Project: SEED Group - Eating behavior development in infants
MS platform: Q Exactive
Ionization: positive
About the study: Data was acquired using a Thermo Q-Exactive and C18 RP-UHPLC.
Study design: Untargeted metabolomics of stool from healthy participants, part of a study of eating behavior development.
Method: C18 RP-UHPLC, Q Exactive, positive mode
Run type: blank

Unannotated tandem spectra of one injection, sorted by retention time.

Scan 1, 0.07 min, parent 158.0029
-----
125.0025/100
106.9919/48
97.0076/40
78.9972/9
55.9349/3
128.9506/3
158.0029/2
146.9613/2
135.9453/2
84.9598/2
114.9714/1
153.9561/1
-----

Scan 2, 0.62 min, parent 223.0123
-----
199.9966/100
176.9807/91
194.9910/16
84.9597/11
174.9840/10
155.9749/8
195.0517/7
200.9731/7
177.9560/5
181.9858/5
73.0287/5
201.0060/5
156.9826/4
175.9847/4
120.0809/4
184.9691/4
158.9701/4
89.0596/4
90.9767/4
56.9652/2
102.9702/2
219.0180/2
198.0019/2
88.9524/2
198.9848/2
159.9693/2
177.9803/1
205.1329/1
-----

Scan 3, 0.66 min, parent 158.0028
-----
125.0024/100
106.9919/45
97.0075/39
78.9971/8
128.9505/2
55.9348/2
158.0027/2
84.9597/2
135.9453/1
146.9611/1
-----

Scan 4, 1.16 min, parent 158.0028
-----
125.0024/100
106.9919/47
97.0075/39
78.9971/8
128.9505/2
158.0027/2
55.9348/2
84.9597/1
135.9453/1
146.9610/1
-----

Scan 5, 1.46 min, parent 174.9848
-----
174.9850/100
125.0025/71
163.9626/31
106.9919/30
84.9598/22
158.0030/18
97.0076/17
172.9679/15
165.0071/9
56.9653/8
154.9572/7
100.9910/6
92.9496/6
156.9745/6
119.0018/5
102.9704/5
132.9028/4
87.0441/4
146.9962/4
161.9580/3
128.1069/3
78.9970/3
148.0184/2
85.0285/2
100.0758/2
170.9634/2
133.0074/2
152.0129/2
-----

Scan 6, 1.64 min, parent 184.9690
-----
84.9598/100
184.9693/85
174.9849/26
102.9703/22
143.9969/21
162.0073/17
120.9809/9
125.9862/7
126.0550/7
117.9797/5
113.9637/4
134.0124/3
116.9718/3
116.0018/3
56.9652/3
114.9651/3
84.0445/2
156.9745/2
180.0181/2
131.9740/2
115.9636/2
126.0915/2
153.0549/2
97.9914/2
125.0596/1
114.9561/1
161.9702/1
-----

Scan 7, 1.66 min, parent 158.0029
-----
125.0026/100
106.9920/44
97.0076/39
78.9972/8
158.0028/2
128.9507/2
84.9598/2
55.9349/2
123.1168/1
146.9613/1
148.0187/1
-----

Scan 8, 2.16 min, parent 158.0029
-----
125.0026/100
106.9920/48
97.0077/38
78.9972/8
158.0030/2
128.9506/1
84.9598/1
-----

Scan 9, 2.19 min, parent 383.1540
-----
383.1538/100
197.1199/25
314.8818/22
319.1914/18
332.8941/8
229.1097/7
296.8717/4
354.9016/3
350.8717/2
359.8749/1
341.8683/1
320.1953/1
343.8671/1
346.8987/1
110.9133/1
68.9733/1
-----

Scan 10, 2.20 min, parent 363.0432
-----
353.0595/100
363.0437/51
335.0483/37
208.0395/25
226.0500/13
84.9599/9
317.0369/8
354.0619/7
180.0446/7
232.9283/6
305.1570/6
198.0553/5
250.9381/4
344.0529/4
271.0867/4
289.0967/3
231.9940/3
336.0504/3
278.0106/2
57.0698/2
149.0231/2
214.9166/2
359.8756/2
320.9001/2
-----

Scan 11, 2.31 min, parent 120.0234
-----
120.0236/100
97.0076/63
84.9598/14
78.9972/9
102.0130/6
56.9653/5
88.0232/5
102.9702/4
60.9869/3
73.0844/3
68.9524/3
79.0180/2
97.0282/2
60.9582/1
72.0811/1
60.0448/1
91.0542/1
98.0122/1
-----

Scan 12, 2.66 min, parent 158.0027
-----
125.0024/100
106.9919/52
97.0075/39
124.0462/14
78.9971/10
111.0383/5
102.0331/5
133.0514/4
115.0408/3
56.9652/3
146.0410/3
111.0442/2
158.0028/2
119.0015/2
83.0855/1
137.0358/1
100.9909/1
-----

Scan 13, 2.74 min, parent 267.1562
-----
267.1563/100
244.9357/61
262.9465/15
234.9515/14
84.9597/4
230.9306/3
220.9068/3
225.9958/2
221.9255/1
197.0119/1
89.0593/1
56.9654/1
95.0851/1
109.1012/1
184.9699/1
86.0965/1
239.2341/1
191.9415/1
73.0285/1
245.9935/1
204.9325/1
-----

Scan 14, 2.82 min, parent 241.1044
-----
241.1044/100
84.9597/20
212.9393/16
226.9366/14
203.9341/13
217.9317/12
194.9435/5
199.9964/5
102.9701/3
191.9414/3
217.9615/3
218.9470/3
218.0075/3
236.9582/3
208.9261/3
89.0595/2
205.9386/2
226.9723/2
223.9293/2
227.9353/2
235.9621/2
213.9387/2
200.9462/1
204.9340/1
218.9845/1
214.9437/1
194.9284/1
120.9811/1
-----

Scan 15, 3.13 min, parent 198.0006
-----
174.9849/100
198.0009/38
125.0025/12
156.9743/8
158.0029/7
106.9919/5
179.9902/4
84.9598/3
176.0132/3
175.9555/3
175.9838/2
97.0077/2
184.9604/1
176.9894/1
-----

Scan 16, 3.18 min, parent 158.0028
-----
125.0024/100
106.9919/45
97.0076/38
78.9972/8
158.0028/2
148.0184/1
-----

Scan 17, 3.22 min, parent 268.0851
-----
245.0695/100
263.0799/45
227.0591/43
244.9358/14
171.0327/5
189.0433/5
246.0733/5
209.0485/4
234.9513/4
262.9457/3
258.9367/2
228.0622/2
84.9600/2
264.0840/2
56.9653/1
72.0809/1
268.0855/1
258.1004/1
86.0963/1
-----

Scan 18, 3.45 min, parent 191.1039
-----
84.9598/100
191.1042/27
128.0193/24
102.9703/20
176.9542/15
161.9579/14
175.9554/13
56.9652/9
185.9594/9
120.9810/9
167.9781/8
177.9524/7
139.9822/7
162.9565/6
170.9630/6
176.9383/6
143.9967/6
184.9605/5
146.0300/5
116.9661/4
167.9654/4
85.9632/4
176.9709/2
152.9527/2
105.9629/2
169.0396/2
174.9653/2
151.0289/2
-----

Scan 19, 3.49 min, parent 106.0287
-----
97.0076/100
64.9551/99
56.9652/50
84.0151/43
83.0129/41
92.0180/32
84.9598/21
78.9972/18
93.0202/17
95.0489/10
75.0100/9
64.9276/9
88.9525/6
74.0076/6
60.9581/5
70.0654/4
88.0755/3
79.0543/3
82.9654/3
86.0257/3
74.9754/2
62.0022/2
95.0308/2
60.9868/2
102.9704/2
60.0450/1
101.0234/1
-----

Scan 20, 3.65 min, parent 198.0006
-----
174.9848/100
198.0007/38
125.0024/18
158.0028/9
106.9919/8
156.9743/8
176.0130/5
179.9902/5
84.9597/4
175.9553/4
184.9606/3
97.0075/3
175.9838/2
-----

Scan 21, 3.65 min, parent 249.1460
-----
249.1460/100
184.9692/76
84.9598/10
226.9541/10
191.9416/9
174.9849/9
207.9850/9
203.9373/7
192.9107/5
208.9563/5
235.9288/4
98.9753/3
244.9341/3
208.9412/3
182.9358/2
185.9275/2
185.9690/2
158.9964/2
56.9653/2
200.9467/2
220.9253/2
210.9207/2
205.9393/1
116.9857/1
220.9062/1
102.9700/1
123.1167/1
144.9801/1
-----

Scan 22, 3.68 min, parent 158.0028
-----
125.0024/100
106.9919/43
97.0075/40
78.9971/7
158.0027/2
148.0184/1
130.0085/1
84.9597/1
-----

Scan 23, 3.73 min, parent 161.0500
-----
138.0341/100
84.9598/93
102.9702/20
161.0500/19
113.9637/10
120.9808/9
143.9966/8
56.9652/6
72.0810/5
131.9740/5
134.0124/5
125.0025/5
127.0065/5
120.0233/5
116.0018/4
97.0075/4
139.0518/4
114.1274/3
137.9863/3
126.0436/3
125.9862/3
100.0756/3
108.9963/2
97.9912/2
133.0647/1
130.0169/1
90.9474/1
106.9917/1
-----

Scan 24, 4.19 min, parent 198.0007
-----
174.9848/100
198.0007/43
125.0024/27
158.0028/18
106.9919/12
176.0132/9
156.9743/7
175.9554/6
84.9597/6
179.9902/4
97.0075/4
184.9608/4
175.9837/2
163.9626/2
166.9495/2
105.0332/1
56.9652/1
-----

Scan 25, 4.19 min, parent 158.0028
-----
125.0024/100
106.9919/42
97.0075/39
78.9971/7
158.0028/2
148.0184/1
84.9597/1
-----

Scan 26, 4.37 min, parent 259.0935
-----
235.9505/100
259.0930/98
236.9485/78
234.9512/47
236.9209/29
248.9400/28
230.9298/27
254.9308/21
221.9245/18
84.9597/18
208.9258/13
242.9220/11
180.9304/11
204.9327/9
254.9588/9
133.0641/9
162.9201/8
235.9263/8
176.9380/6
218.9099/6
208.9543/5
244.9274/3
88.9523/3
233.9180/3
226.9364/3
253.9620/3
222.9234/3
224.9115/3
-----

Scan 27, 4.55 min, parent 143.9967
-----
84.9597/100
79.0180/63
88.0231/27
102.9702/23
70.0128/11
121.9660/10
120.9807/9
56.9652/9
120.0235/9
122.0191/8
97.0076/2
143.9966/2
81.0143/2
134.0123/2
116.0018/2
62.9293/1
80.0160/1
125.9861/1
99.0441/1
98.0964/1
-----

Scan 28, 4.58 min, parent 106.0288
-----
64.9551/100
83.0129/48
92.0181/35
56.9652/34
97.0077/25
84.0150/21
84.9596/17
93.0201/8
64.9276/8
74.0077/5
78.9971/3
95.0489/3
75.0099/3
102.9703/2
70.0652/2
79.0543/2
60.9582/2
88.0757/2
101.0234/2
56.0497/1
88.9524/1
62.0022/1
91.0539/1
-----

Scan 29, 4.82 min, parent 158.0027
-----
125.0025/100
106.9919/41
97.0076/39
78.9972/7
102.0913/4
84.9598/3
148.0184/2
158.0029/2
90.9767/1
56.9652/1
128.0193/1
57.0704/1
112.1120/1
-----

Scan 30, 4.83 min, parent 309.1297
-----
309.1303/100
286.9320/57
268.9210/12
258.9371/9
304.9413/4
84.9597/4
272.9057/3
274.9162/2
123.1166/2
249.9037/2
263.9022/2
141.0141/1
265.9106/1
59.0496/1
81.0698/1
251.9116/1
267.9154/1
107.0855/1
91.8813/1
59.0661/1
101.1266/1
61.9666/1
-----

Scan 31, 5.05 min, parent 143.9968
-----
84.9598/100
79.0180/93
88.0232/40
102.9702/23
70.0128/15
121.9661/15
56.9652/12
120.9808/10
122.0192/8
120.0236/6
81.0144/3
62.9294/2
143.9969/2
134.0125/2
97.0076/2
80.0159/2
116.0019/2
103.9555/1
91.0279/1
125.9862/1
98.0963/1
90.0195/1
60.9580/1
99.0442/1
-----

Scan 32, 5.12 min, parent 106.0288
-----
64.9551/100
83.0129/49
92.0181/35
56.9652/18
84.9598/15
84.0148/13
93.0203/9
97.0078/9
64.9277/6
95.0491/5
60.9580/2
74.0079/2
75.0100/2
70.0654/2
88.0759/2
101.0235/1
82.9649/1
-----

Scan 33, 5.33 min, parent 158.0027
-----
125.0025/100
106.9919/41
97.0076/37
78.9971/7
84.9597/5
102.0913/4
90.9766/3
128.0193/2
56.9652/2
112.1120/2
148.0184/2
55.9348/2
158.0028/1
130.0080/1
128.9506/1
-----

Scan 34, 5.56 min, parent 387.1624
-----
341.1310/100
172.9426/75
190.9534/54
89.0597/34
346.8987/33
364.9100/33
323.1216/27
318.9048/21
232.9278/18
133.0856/15
154.9318/14
336.9131/13
371.2262/11
250.9388/7
359.1420/6
56.9652/5
300.8895/5
233.9324/4
251.9423/4
342.1352/4
95.0852/3
268.2609/3
201.0906/3
177.1122/3
59.9728/3
-----

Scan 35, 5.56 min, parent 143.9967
-----
79.0180/100
84.9598/64
88.0231/40
70.0128/17
121.9661/17
102.9702/13
56.9652/13
120.9807/6
122.0192/5
81.0144/3
62.9294/3
120.0236/2
91.0278/2
80.0160/2
103.9555/2
134.0125/2
98.0964/1
61.0077/1
60.9580/1
90.0194/1
143.9967/1
-----

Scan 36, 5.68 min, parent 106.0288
-----
64.9550/100
83.0129/45
92.0182/28
56.9653/15
84.0151/14
84.9598/10
64.9275/8
93.0203/7
95.0490/5
97.0077/5
75.0099/3
70.0654/2
74.0077/2
82.9657/2
64.0163/2
62.0025/2
88.9527/1
88.0756/1
102.9699/1
79.0544/1
95.0311/1
-----

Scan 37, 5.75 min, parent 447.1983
-----
419.1778/100
149.0599/38
136.0524/35
401.1674/23
437.1891/9
420.1826/9
133.0650/8
442.1944/7
230.1020/6
365.1442/5
167.0700/3
124.1117/3
218.1304/2
402.1753/2
150.0631/2
424.1859/2
81.0700/2
72.0807/1
123.1165/1
262.8388/1
119.0854/1
236.7955/1
199.1093/1
169.0308/1
321.1374/1
-----

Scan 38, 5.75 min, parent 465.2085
-----
419.1772/100
149.0596/51
227.2015/22
437.1900/19
442.1956/11
401.1651/11
89.0599/10
150.0623/6
424.1841/6
313.2418/5
420.1799/5
174.8233/5
78.9407/4
56.0499/4
-----

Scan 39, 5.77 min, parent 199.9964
-----
125.0026/100
199.9967/62
176.9813/54
158.0029/51
106.9920/45
128.9508/28
84.9599/27
176.0137/24
74.0966/20
97.0078/19
131.9744/17
146.9614/16
175.9553/14
114.9716/14
158.9615/9
194.9912/9
188.0268/9
135.9452/9
176.9382/8
149.9849/8
56.9653/8
182.1176/7
153.9561/7
55.9349/7
91.0575/6
126.0912/6
164.9616/4
158.9281/3
-----

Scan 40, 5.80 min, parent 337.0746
-----
337.0730/100
290.8961/69
308.9067/52
232.9286/17
250.9382/12
314.8821/12
291.8960/10
309.9068/9
299.0607/8
314.9227/4
332.8909/4
84.9597/3
204.9348/2
149.9442/2
83.9427/2
93.0690/2
88.0757/2
57.0703/2
-----

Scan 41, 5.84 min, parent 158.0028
-----
125.0026/100
106.9920/39
97.0076/38
102.0914/8
84.9598/7
90.9766/6
78.9972/6
112.1121/4
128.0192/4
56.9653/4
128.9508/3
86.0964/3
55.9349/2
158.0028/2
57.0704/2
146.9609/2
148.0185/2
74.9314/1
102.9702/1
135.9454/1
130.0081/1
76.9282/1
-----

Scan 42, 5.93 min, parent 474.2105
-----
387.1515/100
405.1614/58
369.1410/11
119.0851/10
388.1555/8
232.9282/8
133.0650/7
351.1302/6
451.1411/3
410.1682/3
250.9387/2
406.1630/2
59.0611/2
423.1697/2
433.1333/2
344.8719/2
313.3339/1
86.0962/1
323.7679/1
-----

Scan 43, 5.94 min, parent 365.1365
-----
365.1360/100
224.9395/27
206.9287/26
354.8763/24
300.8848/23
282.9048/12
84.9597/10
284.1545/7
244.9028/7
318.9229/7
305.1689/6
311.0017/6
157.8535/6
82.0655/5
97.1101/5
62.9465/5
59.9364/5
-----

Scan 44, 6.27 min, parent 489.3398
-----
489.3408/100
401.1674/83
402.1699/68
403.1669/29
419.1769/29
420.1815/27
383.1575/7
328.8650/7
384.1599/6
179.1242/6
81.0706/6
347.1004/5
126.0036/5
53.0110/4
-----

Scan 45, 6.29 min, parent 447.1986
-----
401.1666/100
419.1788/36
383.1573/20
365.1443/6
86.1055/3
-----

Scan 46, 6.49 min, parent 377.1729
-----
377.1731/100
290.8955/66
308.9068/54
227.2009/21
337.2047/7
319.1933/5
327.8697/4
174.9541/4
73.9553/3
90.9767/3
77.9239/3
216.9815/3
-----

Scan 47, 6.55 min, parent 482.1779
-----
157.0624/100
213.0883/39
79.0157/21
227.2003/12
301.1042/6
405.1702/5
257.1143/3
158.0665/3
125.8833/3
72.0664/2
-----

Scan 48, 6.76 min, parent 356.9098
-----
90.9766/100
220.9347/60
288.9211/24
320.8586/7
95.0856/7
81.0700/3
135.1170/2
121.1007/2
109.1012/2
177.1636/2
146.9896/2
184.0736/2
67.0544/1
-----

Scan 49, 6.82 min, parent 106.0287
-----
64.9551/100
83.0129/34
92.0180/28
64.9277/14
56.9652/9
84.0149/8
95.0489/4
84.9598/3
74.0077/3
64.0161/3
88.0755/2
79.0544/2
-----

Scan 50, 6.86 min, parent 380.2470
-----
339.2208/100
357.2313/52
321.2096/48
340.2244/9
358.2347/5
322.2131/4
375.2422/4
380.2481/2
362.2383/2
56.9645/2
89.0587/2
330.2145/1
-----

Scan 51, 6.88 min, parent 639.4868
-----
339.2209/100
357.2315/66
321.2096/39
639.4874/10
340.2234/8
358.2353/7
375.2411/6
184.0732/4
322.2141/3
380.2463/2
89.0595/1
-----
